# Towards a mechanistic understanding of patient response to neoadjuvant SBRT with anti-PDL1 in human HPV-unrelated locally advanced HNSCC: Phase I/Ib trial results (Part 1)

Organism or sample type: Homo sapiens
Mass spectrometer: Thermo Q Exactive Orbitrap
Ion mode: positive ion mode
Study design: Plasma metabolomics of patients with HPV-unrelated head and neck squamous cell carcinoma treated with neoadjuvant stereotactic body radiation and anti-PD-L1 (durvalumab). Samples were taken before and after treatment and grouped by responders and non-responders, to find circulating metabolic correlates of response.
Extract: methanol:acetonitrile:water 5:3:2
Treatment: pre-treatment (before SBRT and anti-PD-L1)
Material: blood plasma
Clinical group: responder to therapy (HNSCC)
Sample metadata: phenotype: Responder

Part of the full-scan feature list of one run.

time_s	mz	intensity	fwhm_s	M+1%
98	153.998	2.6e4	3	-
99	204.967	4.6e4	35	-
100	135.081	7.0e4	66	-
100	194.118	2.2e5	3	-
100	210.112	4.5e4	3	-
101	183.138	6.0e4	63	-
101	269.247	3.4e4	7	-
101	281.113	8.1e4	2	-
101	129.102	6.9e4	2	-
101	269.211	6.0e4	65	-
101	209.154	3.7e4	60	-
101	88.040	1.9e5	17	-
101	214.090	1.5e5	2	-
101	178.991	5.1e4	5	-
101	145.097	3.5e4	2	-
102	367.991	2.8e5	13	-
102	372.022	1.4e5	6	-
102	232.154	1.4e5	2	-
102	324.217	1.0e5	55	-
102	271.227	9.6e4	59	-
102	227.983	9.3e4	14	-
102	435.170	9.1e4	4	-
102	189.087	9.0e4	7	-
102	181.988	5.5e4	17	-
102	482.154	4.9e4	56	-
102	224.128	4.7e4	10	-
102	184.060	4.1e4	1	-
102	87.081	3.6e4	49	-
102	539.146	3.6e4	15	-
102	522.089	1.4e5	10	-
102	100.040	9.9e4	66	-
102	393.001	6.3e4	6	-
102	464.084	5.7e4	8	-
102	147.065	5.4e4	60	-
102	612.162	5.0e4	60	-
102	211.169	4.0e4	59	-
102	131.082	2.5e5	14	-
102	196.060	1.6e5	2	-
102	146.118	1.3e5	3	-
102	72.045	1.1e5	15	-
102	149.071	9.7e4	6	-
102	355.025	7.6e4	5	-
102	100.113	7.4e4	4	-
102	151.075	7.0e4	65	-
102	135.117	4.5e4	60	-
102	166.050	3.9e4	59	-
103	304.175	2.8e5	6	-
103	134.045	2.4e5	13	-
103	434.169	2.3e5	3	-
103	137.987	2.3e5	8	-
103	480.157	2.1e5	58	42
103	302.019	2.0e5	9	-
103	556.173	2.0e5	18	40
103	165.031	1.9e5	68	-
103	656.225	1.5e5	4	-
103	126.092	1.4e5	2	-
103	299.062	1.3e5	66	-
103	215.128	1.2e5	9	-
103	240.180	1.1e5	4	-
103	257.074	1.0e5	8	-
103	299.079	1.0e5	9	-
103	287.149	9.9e4	5	-
103	538.148	9.8e4	3	-
103	631.803	9.7e4	1	-
103	176.055	9.3e4	13	-
103	638.099	8.9e4	4	-
103	446.120	8.9e4	18	-
103	169.122	8.7e4	66	-
103	150.128	8.4e4	5	-
103	281.051	8.1e4	9	-
103	704.211	7.2e4	8	-
103	233.138	6.8e4	58	-
103	241.216	6.6e4	65	-
103	213.185	6.5e4	65	-
103	175.071	6.2e4	6	-
103	536.165	6.2e4	3	-
103	217.106	5.1e4	12	-
103	159.092	2.9e5	2	-
103	270.154	2.6e5	2	-
103	219.123	2.4e5	17	-
103	298.186	1.7e5	2	-
103	225.060	1.6e5	68	-
103	376.123	9.8e4	1	-
103	139.075	9.1e4	66	-
103	337.062	7.1e4	6	-
103	111.081	5.1e4	62	-
103	91.055	2.5e5	2	-
103	338.087	2.4e5	2	-
103	132.081	2.4e5	2	-
103	227.079	2.4e5	2	-
103	355.070	2.4e5	9	26
103	67.055	2.3e5	2	-
103	93.070	1.9e5	1	-
103	111.520	1.4e5	4	-
103	144.081	1.4e5	2	-
103	356.097	1.4e5	2	-
103	550.099	1.4e5	1	-
103	298.081	1.3e5	8	-
103	81.071	1.3e5	2	-
103	102.536	1.2e5	4	-
